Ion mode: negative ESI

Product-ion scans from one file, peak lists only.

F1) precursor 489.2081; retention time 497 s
S [30-100%]:
489.2084

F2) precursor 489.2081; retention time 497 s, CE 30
S [30-100%]:
253.1056

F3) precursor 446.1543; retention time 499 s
S [30-100%]:
446.1549

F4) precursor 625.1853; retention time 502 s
S [30-100%]:
625.1857

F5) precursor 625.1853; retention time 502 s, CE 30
S [30-100%]:
72.3665 96.8608

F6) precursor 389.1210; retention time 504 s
S [30-100%]:
389.1208

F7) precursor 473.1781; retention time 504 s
M [10-30%]:
238.1133 473.1781
S [30-100%]:
237.1106

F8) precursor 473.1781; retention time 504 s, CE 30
S [30-100%]:
125.0210 473.1779

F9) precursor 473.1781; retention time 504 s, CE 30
S [30-100%]:
125.0215 237.1113

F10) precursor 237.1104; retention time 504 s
S [30-100%]:
237.1106

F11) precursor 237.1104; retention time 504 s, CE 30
W [0-10%]:
109.0629 111.0424 137.0945 179.0308 219.1001
M [10-30%]:
153.0523
S [30-100%]:
193.1208 237.1107

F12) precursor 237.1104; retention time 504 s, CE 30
W [0-10%]:
96.8600 109.0627 111.0421 153.0528
S [30-100%]:
193.1206 237.1109
